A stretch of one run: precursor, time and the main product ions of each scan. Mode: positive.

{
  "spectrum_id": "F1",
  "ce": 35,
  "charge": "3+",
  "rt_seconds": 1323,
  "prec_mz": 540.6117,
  "ms2": [[262.1859,179],[284.8729,542],[343.1019,142],[362.2231,214],[368.4724,240],[377.1714,343],[410.1563,154],[429.5927,303],[459.3500,363],[471.7387,304],[476.3412,359],[486.1436,268],[511.5057,164],[520.1562,185],[522.3566,999],[669.5455,300],[718.4721,637],[741.2180,220]]
}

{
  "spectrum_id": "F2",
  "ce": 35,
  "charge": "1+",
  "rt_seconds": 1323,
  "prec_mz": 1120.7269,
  "ms2": [[554.1732,247],[777.7194,140],[811.7389,141],[812.4521,241],[870.2052,170],[877.9568,403],[879.1244,492],[890.1881,172],[899.7761,137],[924.6829,999],[948.6361,384],[984.2562,461],[989.9753,342],[1025.8008,164],[1036.6985,201],[1077.2473,284],[1084.1428,134],[1093.7102,403]]
}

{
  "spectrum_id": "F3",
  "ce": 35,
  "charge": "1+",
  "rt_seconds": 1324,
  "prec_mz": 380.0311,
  "ms2": [[311.9567,999]]
}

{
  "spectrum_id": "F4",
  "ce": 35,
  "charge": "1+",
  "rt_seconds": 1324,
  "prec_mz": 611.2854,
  "ms2": [[195.0941,132],[196.1134,69],[236.1921,59],[365.2777,49],[366.2865,122],[368.1618,58],[369.2327,82],[397.2969,467],[398.2877,969],[399.2538,240],[436.2543,70],[437.2094,115],[448.2437,411],[449.2701,999],[450.2099,252],[578.2596,305],[579.3293,122],[593.2831,49]]
}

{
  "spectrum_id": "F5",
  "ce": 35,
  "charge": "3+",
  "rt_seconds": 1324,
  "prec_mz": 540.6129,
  "ms2": [[202.3932,360],[251.1794,516],[298.3173,159],[379.0102,160],[383.1853,359],[389.4771,344],[400.0994,352],[441.4279,167],[447.5901,463],[466.3893,159],[478.1413,319],[491.8517,275],[513.1392,252],[518.2168,610],[523.5052,491],[525.8633,999],[582.3569,334],[752.5084,783]]
}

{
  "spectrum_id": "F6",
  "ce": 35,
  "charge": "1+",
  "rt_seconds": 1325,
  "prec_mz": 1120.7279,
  "ms2": [[629.5579,200],[765.7755,522],[803.4779,310],[808.8967,258],[836.4846,286],[857.9324,170],[878.1213,362],[879.6929,364],[889.9036,256],[924.3472,174],[930.5118,396],[989.9941,999],[991.0681,170],[991.9414,246],[1002.6526,250],[1007.6405,177],[1092.9598,174],[1093.5645,214]]
}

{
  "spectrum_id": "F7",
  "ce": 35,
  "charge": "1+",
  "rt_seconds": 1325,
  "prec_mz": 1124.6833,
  "ms2": [[863.4845,22],[864.4857,12],[899.5157,17],[949.7162,12],[994.5588,46],[995.6235,67],[1037.7654,22],[1038.6508,37],[1061.6489,11],[1062.7319,17],[1065.6327,675],[1066.6226,999],[1095.6681,24],[1096.7360,34],[1105.6859,152],[1106.6871,272]]
}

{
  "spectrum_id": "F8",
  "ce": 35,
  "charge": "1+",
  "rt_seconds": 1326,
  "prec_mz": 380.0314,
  "ms2": [[311.9456,999]]
}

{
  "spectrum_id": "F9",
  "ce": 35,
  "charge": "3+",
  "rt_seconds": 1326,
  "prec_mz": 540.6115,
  "ms2": [[245.3087,76],[278.3348,65],[307.1593,60],[326.6628,50],[339.1865,51],[364.1106,70],[379.2150,73],[399.0323,103],[421.5001,88],[448.2184,83],[456.4117,73],[460.2202,227],[474.3096,48],[522.5474,52],[629.4660,121],[736.3431,861],[736.9587,999],[780.4300,39]]
}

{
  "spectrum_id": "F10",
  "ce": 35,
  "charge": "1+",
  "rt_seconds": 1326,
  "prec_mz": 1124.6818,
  "ms2": [[863.4825,21],[864.4327,20],[881.6790,13],[898.6393,17],[899.5914,16],[949.5792,14],[994.6489,79],[995.6790,60],[1037.6361,36],[1038.7214,45],[1062.8185,16],[1065.6741,906],[1066.6406,999],[1067.6512,11],[1095.6567,33],[1096.6512,37],[1105.6960,213],[1106.6427,259]]
}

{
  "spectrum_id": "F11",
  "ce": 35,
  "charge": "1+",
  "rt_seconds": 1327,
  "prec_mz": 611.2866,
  "ms2": [[195.1103,130],[196.1542,65],[236.1810,48],[365.2427,52],[366.2141,125],[367.1904,48],[368.1939,55],[369.1939,97],[397.3575,443],[398.2958,836],[399.3174,217],[436.3046,76],[437.2078,126],[448.2238,366],[449.2696,999],[450.2642,218],[578.2937,286],[579.3641,122]]
}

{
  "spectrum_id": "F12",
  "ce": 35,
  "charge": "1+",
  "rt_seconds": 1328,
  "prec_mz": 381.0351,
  "ms2": [[311.9944,328],[312.9740,999]]
}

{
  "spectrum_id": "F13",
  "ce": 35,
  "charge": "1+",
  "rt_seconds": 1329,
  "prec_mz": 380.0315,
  "ms2": [[311.9596,999]]
}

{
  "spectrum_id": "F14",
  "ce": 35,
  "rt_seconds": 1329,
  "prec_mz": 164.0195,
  "ms2": [[104.1235,366],[105.0801,999],[118.0701,16],[121.0880,117],[130.1297,13]]
}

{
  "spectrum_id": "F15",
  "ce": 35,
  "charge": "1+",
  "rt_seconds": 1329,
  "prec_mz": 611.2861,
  "ms2": [[195.0999,134],[196.1075,56],[236.1791,62],[237.1535,50],[366.2201,120],[368.2233,69],[369.1703,101],[397.2637,442],[398.2836,955],[399.2786,249],[436.2822,74],[437.1971,127],[448.1990,412],[449.2061,999],[450.2238,262],[578.3128,258],[579.4222,118],[593.2628,51]]
}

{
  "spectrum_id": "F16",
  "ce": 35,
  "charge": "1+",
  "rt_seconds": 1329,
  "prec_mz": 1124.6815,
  "ms2": [[863.4851,25],[864.4991,13],[899.6735,14],[948.6523,16],[949.6625,11],[994.5706,71],[995.5967,71],[1037.6724,25],[1038.6586,38],[1061.7616,15],[1062.8059,12],[1065.6951,999],[1066.6379,943],[1067.6810,16],[1095.6766,43],[1096.7297,29],[1105.6323,231],[1106.6353,257]]
}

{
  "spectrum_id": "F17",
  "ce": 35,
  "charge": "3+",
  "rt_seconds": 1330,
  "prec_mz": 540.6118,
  "ms2": [[335.5923,648],[354.9829,285],[376.9254,501],[391.3521,402],[412.0817,523],[439.7514,999],[440.5317,613],[467.2275,318],[471.9748,253],[504.2859,554],[504.9940,273],[512.2772,367],[513.2056,410],[522.8303,455],[559.0141,732],[584.5176,264],[736.3474,839],[872.6378,459]]
}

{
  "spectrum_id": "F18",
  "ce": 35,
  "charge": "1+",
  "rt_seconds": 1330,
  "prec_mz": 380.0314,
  "ms2": [[311.9415,999]]
}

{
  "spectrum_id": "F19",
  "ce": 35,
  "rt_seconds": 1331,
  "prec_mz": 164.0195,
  "ms2": [[87.0681,23],[105.1207,999],[118.1491,20],[121.0334,121],[130.0264,13]]
}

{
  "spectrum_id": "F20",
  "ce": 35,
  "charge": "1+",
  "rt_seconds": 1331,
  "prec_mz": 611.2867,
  "ms2": [[195.1267,124],[196.1952,50],[236.1455,79],[365.2715,68],[366.2356,133],[368.1475,58],[369.1905,91],[397.2534,442],[398.2825,999],[399.3441,177],[436.2557,59],[437.2347,126],[448.2756,426],[449.2849,991],[450.2565,167],[578.2189,335],[579.2199,78],[593.2715,48]]
}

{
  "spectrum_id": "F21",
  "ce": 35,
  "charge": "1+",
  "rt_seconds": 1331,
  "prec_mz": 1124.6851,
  "ms2": [[863.4907,15],[864.5640,23],[898.6190,19],[899.6121,13],[948.7357,17],[994.5830,62],[995.7101,68],[1037.6482,39],[1038.6840,30],[1061.6665,11],[1062.6865,19],[1065.6832,838],[1066.6704,999],[1067.4847,12],[1095.5713,23],[1096.7931,38],[1105.6746,190],[1106.6218,252]]
}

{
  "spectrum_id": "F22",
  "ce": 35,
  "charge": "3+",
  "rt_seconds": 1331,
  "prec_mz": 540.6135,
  "ms2": [[184.2372,561],[231.0817,390],[233.1215,303],[339.2321,268],[352.5332,250],[410.7168,180],[444.4066,217],[459.9321,373],[478.3194,177],[491.0734,539],[494.1702,219],[497.9100,235],[512.3492,165],[512.9886,237],[627.2917,283],[717.8978,264],[736.3513,999],[797.4568,202]]
}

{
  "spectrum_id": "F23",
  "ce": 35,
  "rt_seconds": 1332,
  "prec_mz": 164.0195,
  "ms2": [[84.1065,125],[87.0539,35],[104.0972,353],[105.0921,999],[118.1290,18],[121.0296,110],[130.0667,10]]
}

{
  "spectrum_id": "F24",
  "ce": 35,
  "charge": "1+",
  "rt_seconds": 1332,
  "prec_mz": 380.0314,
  "ms2": [[311.9157,999]]
}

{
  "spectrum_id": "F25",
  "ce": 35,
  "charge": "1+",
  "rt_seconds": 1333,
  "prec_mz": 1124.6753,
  "ms2": [[863.5010,32],[864.4597,17],[898.6202,22],[899.7300,19],[948.7736,13],[976.3319,12],[994.5353,84],[995.6676,69],[1037.5928,39],[1038.6376,31],[1061.6932,18],[1062.7167,13],[1065.6666,999],[1066.6440,963],[1095.6416,26],[1096.6741,34],[1105.6676,248],[1106.7371,276]]
}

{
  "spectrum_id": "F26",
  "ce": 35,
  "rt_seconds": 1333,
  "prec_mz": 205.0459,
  "ms2": [[109.1384,33],[133.1561,39],[135.1122,40],[149.0841,36],[159.0417,361],[160.1676,999],[163.2133,63],[164.0567,94],[169.0052,43],[177.0715,224],[179.0255,30],[181.8107,27],[186.0740,52],[187.0953,235],[188.1769,497],[189.1417,28],[190.0096,45],[193.0219,25]]
}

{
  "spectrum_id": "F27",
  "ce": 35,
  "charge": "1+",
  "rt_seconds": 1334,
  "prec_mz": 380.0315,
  "ms2": [[311.9227,999]]
}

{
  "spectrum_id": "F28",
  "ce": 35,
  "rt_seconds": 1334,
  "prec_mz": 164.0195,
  "ms2": [[61.0866,73],[104.0835,359],[105.0692,999],[118.1610,12],[121.1158,128]]
}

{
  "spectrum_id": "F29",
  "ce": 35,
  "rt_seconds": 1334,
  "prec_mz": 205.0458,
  "ms2": [[107.9168,43],[131.0776,22],[132.1154,77],[132.9339,94],[150.9400,50],[153.1131,33],[157.1020,17],[159.0131,404],[160.1559,999],[161.0843,38],[163.1084,122],[164.1834,38],[168.9393,44],[169.9243,33],[177.0113,220],[187.0930,169],[188.1564,418],[196.0297,23]]
}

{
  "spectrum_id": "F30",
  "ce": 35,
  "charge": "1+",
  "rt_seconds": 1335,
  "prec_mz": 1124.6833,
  "ms2": [[863.4418,26],[864.5126,24],[881.4395,11],[898.4979,17],[899.5839,19],[994.6185,93],[995.6050,71],[1037.6479,35],[1038.6631,41],[1061.7672,11],[1062.7421,17],[1065.6841,999],[1066.6360,957],[1067.5524,19],[1095.7383,40],[1096.7914,27],[1105.6882,250],[1106.6287,271]]
}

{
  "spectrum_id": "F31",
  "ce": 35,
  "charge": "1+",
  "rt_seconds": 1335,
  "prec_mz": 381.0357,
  "ms2": [[312.0060,300],[312.9842,999]]
}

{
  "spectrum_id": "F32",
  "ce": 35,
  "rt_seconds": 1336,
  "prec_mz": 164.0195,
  "ms2": [[61.0645,57],[87.0794,35],[104.0742,350],[105.0694,999],[118.1345,15],[121.1185,110],[130.0956,10]]
}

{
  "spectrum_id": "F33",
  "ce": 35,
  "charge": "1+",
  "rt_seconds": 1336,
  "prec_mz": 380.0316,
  "ms2": [[311.9660,999]]
}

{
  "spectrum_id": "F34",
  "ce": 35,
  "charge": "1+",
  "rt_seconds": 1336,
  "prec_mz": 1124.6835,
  "ms2": [[863.5295,25],[864.6559,18],[881.4976,12],[898.6135,22],[899.5637,12],[949.5880,15],[994.6395,72],[995.6948,68],[1037.6855,31],[1038.7146,39],[1062.7327,15],[1065.6470,999],[1066.6343,964],[1067.4958,12],[1095.5927,31],[1096.6136,41],[1105.7261,228],[1106.6340,243]]
}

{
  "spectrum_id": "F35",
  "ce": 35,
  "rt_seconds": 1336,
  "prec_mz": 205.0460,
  "ms2": [[87.0405,37],[94.1314,37],[119.9208,71],[127.1328,38],[133.0511,210],[134.9542,41],[139.0494,37],[149.0206,42],[151.0181,103],[159.0300,999],[161.1871,41],[163.0710,252],[164.1236,184],[169.0301,46],[177.0134,766],[184.1997,75],[187.0346,333],[188.0448,663]]
}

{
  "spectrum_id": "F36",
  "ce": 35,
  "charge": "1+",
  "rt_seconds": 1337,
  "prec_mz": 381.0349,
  "ms2": [[311.9754,307],[312.9418,999]]
}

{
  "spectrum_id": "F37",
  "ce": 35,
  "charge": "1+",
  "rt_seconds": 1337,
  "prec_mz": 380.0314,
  "ms2": [[311.9384,999]]
}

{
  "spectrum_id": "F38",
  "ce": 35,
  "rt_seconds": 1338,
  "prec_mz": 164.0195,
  "ms2": [[73.0702,64],[76.0955,59],[104.0830,327],[105.0788,999],[118.1440,17],[121.1525,105],[130.0777,11]]
}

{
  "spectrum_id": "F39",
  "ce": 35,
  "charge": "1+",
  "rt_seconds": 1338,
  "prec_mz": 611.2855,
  "ms2": [[195.1507,136],[196.1890,68],[236.2305,48],[365.3622,65],[366.2949,102],[368.2535,52],[369.2751,106],[397.3282,462],[398.3068,999],[399.3477,137],[436.2874,70],[437.2112,122],[448.2185,395],[449.2064,909],[450.2003,161],[578.2596,355],[579.3094,73],[593.1874,53]]
}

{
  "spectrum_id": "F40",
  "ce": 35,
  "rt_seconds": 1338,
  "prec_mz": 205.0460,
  "ms2": [[85.0059,16],[109.1471,12],[131.1445,13],[132.1546,61],[133.0222,81],[159.1093,406],[160.2091,999],[161.0553,49],[163.9870,101],[175.0302,27],[177.0758,394],[178.1750,21],[179.1318,13],[184.1582,13],[187.1296,152],[188.1198,395],[189.1485,22],[193.1740,14]]
}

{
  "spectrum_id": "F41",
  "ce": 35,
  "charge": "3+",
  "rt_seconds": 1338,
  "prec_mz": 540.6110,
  "ms2": [[310.1251,586],[338.1780,385],[357.2654,363],[370.1003,988],[378.5674,331],[381.2103,526],[391.2268,392],[401.3619,295],[402.3193,306],[482.8770,651],[506.1658,593],[508.4844,328],[509.1469,284],[511.2189,530],[512.5095,999],[522.1514,281],[589.3099,590],[718.5963,460]]
}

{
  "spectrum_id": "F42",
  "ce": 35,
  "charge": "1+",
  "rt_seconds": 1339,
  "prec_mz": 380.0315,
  "ms2": [[311.9342,999]]
}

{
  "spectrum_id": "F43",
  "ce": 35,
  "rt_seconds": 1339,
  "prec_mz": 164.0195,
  "ms2": [[73.0578,56],[87.1241,30],[104.1126,338],[105.0891,999],[118.0780,13],[121.1442,113]]
}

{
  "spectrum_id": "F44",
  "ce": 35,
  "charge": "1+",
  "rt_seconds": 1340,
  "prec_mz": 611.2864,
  "ms2": [[195.1304,127],[196.1011,68],[236.2213,72],[365.3286,55],[366.2854,172],[368.2247,60],[369.1952,104],[397.2610,447],[398.2644,962],[399.3438,352],[436.3091,68],[437.2307,100],[448.2039,446],[449.1938,999],[450.2219,338],[578.2448,283],[579.2698,159],[593.3070,50]]
}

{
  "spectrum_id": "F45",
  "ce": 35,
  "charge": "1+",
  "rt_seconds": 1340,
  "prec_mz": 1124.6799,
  "ms2": [[863.5396,26],[864.5670,15],[898.5538,19],[899.7380,16],[949.6536,16],[994.6011,79],[995.5851,71],[1037.6394,24],[1038.6227,41],[1061.6770,14],[1062.7258,18],[1065.6794,999],[1066.6362,949],[1067.6748,13],[1095.6564,34],[1096.7781,42],[1105.6638,230],[1106.6868,245]]
}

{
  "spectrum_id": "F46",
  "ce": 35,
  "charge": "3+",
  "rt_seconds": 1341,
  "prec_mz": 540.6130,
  "ms2": [[201.4509,308],[330.2623,364],[341.1521,319],[359.1267,635],[376.4916,783],[381.4123,271],[408.4437,432],[411.0165,410],[454.6216,488],[459.0322,327],[486.4747,540],[491.3240,490],[505.4240,999],[507.2064,888],[514.4232,280],[698.2328,291],[736.5776,493],[816.8966,310]]
}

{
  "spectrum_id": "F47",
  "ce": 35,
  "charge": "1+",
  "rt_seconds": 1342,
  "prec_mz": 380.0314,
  "ms2": [[311.3783,79],[312.0664,999]]
}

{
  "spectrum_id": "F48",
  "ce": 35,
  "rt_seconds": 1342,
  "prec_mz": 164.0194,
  "ms2": [[76.0758,62],[84.0637,129],[87.0948,30],[104.1042,306],[105.0651,999],[118.0871,15],[121.0536,109]]
}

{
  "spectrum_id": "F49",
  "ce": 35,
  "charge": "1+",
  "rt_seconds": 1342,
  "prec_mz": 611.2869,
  "ms2": [[195.1548,134],[196.1628,60],[236.2290,58],[365.2507,61],[366.2934,123],[368.2340,57],[369.2499,105],[397.2819,414],[398.2838,966],[399.2811,149],[436.2607,60],[437.2350,126],[448.2120,410],[449.2349,999],[450.2010,157],[578.2497,331],[579.3172,68],[593.3449,43]]
}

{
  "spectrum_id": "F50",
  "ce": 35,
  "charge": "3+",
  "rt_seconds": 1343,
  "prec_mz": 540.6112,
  "ms2": [[177.1389,999],[195.7592,149],[279.1920,267],[302.0140,143],[334.4798,694],[377.9183,246],[393.0897,179],[405.0439,396],[419.5068,199],[424.9354,399],[488.2429,568],[496.3749,225],[506.7852,189],[522.4813,761],[568.1192,152],[679.8242,825],[736.2768,679],[958.4107,277]]
}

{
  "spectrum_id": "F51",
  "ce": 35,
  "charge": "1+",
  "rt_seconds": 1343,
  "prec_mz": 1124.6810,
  "ms2": [[863.4784,23],[864.4220,25],[881.3312,12],[898.6173,17],[899.7014,12],[994.5616,61],[995.5776,73],[1037.6206,23],[1038.6638,40],[1061.7249,12],[1062.7678,12],[1065.6270,781],[1066.6389,999],[1067.5255,13],[1095.7339,29],[1096.7354,37],[1105.6892,173],[1106.6385,261]]
}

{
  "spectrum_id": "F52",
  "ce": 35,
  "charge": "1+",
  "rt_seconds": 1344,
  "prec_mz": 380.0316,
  "ms2": [[311.9167,999]]
}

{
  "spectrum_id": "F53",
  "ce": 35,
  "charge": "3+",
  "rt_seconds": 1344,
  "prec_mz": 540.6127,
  "ms2": [[303.2980,352],[326.0396,336],[375.8898,361],[378.3139,498],[436.0155,783],[440.0154,525],[482.6906,331],[484.8604,330],[495.9911,465],[499.7413,767],[522.3472,782],[523.1984,544],[527.3849,434],[579.8818,480],[667.9965,999],[670.2034,353],[727.8685,400],[735.5430,925]]
}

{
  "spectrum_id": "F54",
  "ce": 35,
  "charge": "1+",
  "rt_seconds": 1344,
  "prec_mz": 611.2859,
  "ms2": [[195.0796,147],[196.2063,63],[236.1444,60],[365.2218,71],[366.1978,129],[368.2715,64],[369.2562,105],[397.2742,476],[398.2628,999],[399.3372,213],[436.2645,77],[437.1772,124],[448.2913,483],[449.2205,995],[450.1667,249],[578.1796,302],[579.3538,104],[593.2585,59]]
}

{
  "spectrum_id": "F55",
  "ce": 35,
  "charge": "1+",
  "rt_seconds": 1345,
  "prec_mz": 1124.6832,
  "ms2": [[863.5305,17],[864.6477,23],[898.5914,13],[899.6367,13],[949.6085,14],[994.5671,69],[995.5732,80],[1037.6653,27],[1038.6704,42],[1061.6111,12],[1062.7738,15],[1065.6587,787],[1066.6355,999],[1067.6816,14],[1095.5881,33],[1096.7025,40],[1105.6536,193],[1106.6243,252]]
}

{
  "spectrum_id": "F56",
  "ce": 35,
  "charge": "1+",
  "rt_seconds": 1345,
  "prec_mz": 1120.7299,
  "ms2": [[455.1184,186],[523.4489,169],[525.0579,166],[608.6754,196],[765.6235,355],[778.7646,206],[801.7483,138],[883.4603,126],[904.9517,125],[957.7476,287],[964.7458,685],[989.9901,999],[994.7061,219],[1008.0280,156],[1009.5032,194],[1076.1809,226],[1084.1770,301],[1093.8254,472]]
}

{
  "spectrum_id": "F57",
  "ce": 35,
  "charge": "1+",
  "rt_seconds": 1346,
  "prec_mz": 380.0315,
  "ms2": [[311.9290,999]]
}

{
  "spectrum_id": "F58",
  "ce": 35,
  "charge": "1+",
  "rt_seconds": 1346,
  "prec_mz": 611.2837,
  "ms2": [[195.0655,137],[196.1866,64],[236.2670,63],[365.2732,72],[366.2593,131],[368.2341,56],[369.3410,95],[397.2111,443],[398.2261,999],[399.2208,160],[436.1893,71],[437.1630,131],[448.2332,417],[449.2141,917],[450.2679,162],[578.2299,370],[579.2799,67],[593.3001,44]]
}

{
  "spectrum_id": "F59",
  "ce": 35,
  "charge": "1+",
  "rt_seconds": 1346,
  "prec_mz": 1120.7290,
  "ms2": [[703.6733,267],[738.6146,301],[739.2638,396],[803.0006,316],[825.5782,999],[857.8339,303],[870.1935,340],[889.9490,397],[918.3613,950],[922.5500,307],[951.4744,389],[966.7467,482],[973.6620,580],[990.1641,570],[1007.4401,296],[1035.9751,642],[1081.1781,317],[1102.5126,625]]
}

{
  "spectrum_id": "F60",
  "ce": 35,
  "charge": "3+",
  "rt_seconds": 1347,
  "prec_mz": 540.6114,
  "ms2": [[189.2564,77],[327.2036,99],[442.4853,56],[457.1793,49],[475.0192,73],[491.1163,202],[496.9671,161],[498.1469,117],[499.2314,57],[520.0815,208],[521.7250,53],[525.3665,183],[626.0744,62],[680.1006,78],[718.4379,70],[730.7957,82],[736.3348,999],[1222.4982,70]]
}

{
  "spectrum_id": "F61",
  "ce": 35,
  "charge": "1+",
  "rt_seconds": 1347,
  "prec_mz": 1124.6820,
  "ms2": [[863.5491,17],[864.5865,21],[899.7786,15],[967.7152,10],[994.5337,40],[995.6083,69],[1037.8000,28],[1038.6375,36],[1062.7406,15],[1065.6571,477],[1066.6423,999],[1095.6864,27],[1096.6926,39],[1105.7458,130],[1106.6560,237]]
}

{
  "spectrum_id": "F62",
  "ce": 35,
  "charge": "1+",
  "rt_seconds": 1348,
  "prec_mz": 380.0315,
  "ms2": [[311.3522,91],[311.9741,999]]
}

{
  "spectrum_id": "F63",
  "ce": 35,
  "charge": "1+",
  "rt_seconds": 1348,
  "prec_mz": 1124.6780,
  "ms2": [[863.4883,19],[864.5668,19],[898.5166,16],[899.5006,12],[994.5656,43],[995.5775,58],[1037.6055,25],[1038.6562,54],[1062.7186,17],[1065.6588,633],[1066.6277,999],[1095.6149,22],[1096.7438,43],[1105.7115,135],[1106.7061,256]]
}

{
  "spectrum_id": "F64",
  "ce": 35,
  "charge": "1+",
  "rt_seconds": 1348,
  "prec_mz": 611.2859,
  "ms2": [[195.2011,128],[196.2011,51],[236.1556,64],[365.3135,52],[366.3484,93],[367.2669,45],[368.2458,61],[369.2570,95],[397.2651,458],[398.2650,979],[399.3506,218],[436.2062,67],[437.1379,111],[448.2202,381],[449.2267,999],[450.2401,244],[578.2590,293],[579.3266,99]]
}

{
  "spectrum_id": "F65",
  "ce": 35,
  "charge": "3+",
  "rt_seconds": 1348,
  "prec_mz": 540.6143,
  "ms2": [[184.0099,183],[246.1814,170],[360.7634,257],[377.6686,196],[405.0021,185],[449.6506,187],[480.9292,288],[489.7678,191],[491.3301,264],[496.7908,920],[502.3779,194],[509.7887,411],[523.0349,367],[642.3691,340],[663.0400,176],[736.2632,999],[737.1384,543],[1037.6069,167]]
}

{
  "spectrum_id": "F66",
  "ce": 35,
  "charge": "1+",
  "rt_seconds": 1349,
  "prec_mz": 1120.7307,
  "ms2": [[649.6476,197],[653.8900,267],[659.6927,234],[666.0967,325],[738.5730,214],[765.7361,351],[778.1142,270],[796.0614,261],[878.0952,364],[879.3259,916],[958.5356,219],[989.9514,999],[1007.3313,248],[1010.6631,380],[1035.3872,397],[1056.4417,509],[1093.2771,627],[1093.9414,197]]
}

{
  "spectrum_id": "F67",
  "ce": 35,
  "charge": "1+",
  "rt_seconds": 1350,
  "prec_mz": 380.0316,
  "ms2": [[311.9128,999]]
}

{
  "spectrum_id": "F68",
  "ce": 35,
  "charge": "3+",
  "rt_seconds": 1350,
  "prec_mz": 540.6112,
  "ms2": [[346.9243,167],[392.3622,165],[424.1404,154],[434.5549,212],[438.8002,146],[439.6699,458],[460.1890,180],[468.3099,288],[471.8822,326],[481.0064,269],[491.6035,380],[497.0191,202],[505.0512,228],[522.4384,999],[736.5536,679],[911.8609,254],[1065.4478,258],[1165.5205,149]]
}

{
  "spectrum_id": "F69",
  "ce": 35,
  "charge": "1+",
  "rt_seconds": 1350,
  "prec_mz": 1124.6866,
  "ms2": [[863.3604,13],[864.5159,27],[882.4780,10],[898.4840,12],[912.5341,11],[949.7615,20],[994.5709,40],[995.7224,65],[1037.7230,25],[1038.7610,32],[1062.8257,15],[1065.6405,513],[1066.6349,999],[1095.8586,24],[1096.7058,36],[1105.7454,131],[1106.6665,227]]
}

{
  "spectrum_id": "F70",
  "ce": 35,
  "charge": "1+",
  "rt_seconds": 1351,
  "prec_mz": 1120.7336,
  "ms2": [[518.2033,187],[677.2776,225],[712.2215,343],[718.8516,159],[728.4803,178],[778.0381,175],[796.5004,170],[984.1675,154],[987.4846,139],[989.9778,999],[994.6628,282],[1007.8418,181],[1010.6541,245],[1019.6809,394],[1034.1721,226],[1051.9849,314],[1085.6794,181],[1093.6710,605]]
}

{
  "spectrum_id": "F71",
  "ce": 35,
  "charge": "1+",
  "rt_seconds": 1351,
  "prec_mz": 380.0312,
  "ms2": [[311.9462,999]]
}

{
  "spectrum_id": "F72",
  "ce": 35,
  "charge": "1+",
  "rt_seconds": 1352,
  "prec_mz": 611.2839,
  "ms2": [[195.0744,150],[196.1445,74],[236.2238,64],[365.2743,58],[366.2064,125],[368.2404,64],[369.2976,88],[397.2820,419],[398.3076,950],[399.2922,276],[436.2856,67],[437.1389,109],[448.2299,400],[449.2159,999],[450.2001,315],[578.2557,289],[579.3318,142],[593.2707,65]]
}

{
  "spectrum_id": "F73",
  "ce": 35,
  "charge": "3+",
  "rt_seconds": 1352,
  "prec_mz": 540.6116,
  "ms2": [[234.3609,630],[253.3311,320],[297.9770,771],[330.2677,611],[377.0504,454],[381.2415,317],[419.3078,334],[428.7291,529],[435.2661,306],[437.4370,352],[441.2417,389],[442.1275,609],[459.5703,844],[460.3494,729],[522.1373,629],[736.3013,999],[835.7493,438],[917.4006,442]]
}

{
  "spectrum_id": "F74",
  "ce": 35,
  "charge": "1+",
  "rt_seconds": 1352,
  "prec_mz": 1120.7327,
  "ms2": [[490.5761,232],[712.3846,240],[758.0867,206],[819.5366,486],[858.4230,330],[890.0873,999],[922.3488,251],[990.0795,578],[994.9546,223],[1000.3826,241],[1007.6785,772],[1010.5898,276],[1018.6267,288],[1035.3496,312],[1056.4016,807],[1077.7163,200],[1093.4301,708],[1102.4480,437]]
}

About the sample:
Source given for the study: Brassica oleracea var. capitata
Instrument: LTQ-FT (Thermo Fisher Scientific)
Run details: cultivar: Kanroku; organism: Brassica oleracea var. capitata; tissue: leaf
Project: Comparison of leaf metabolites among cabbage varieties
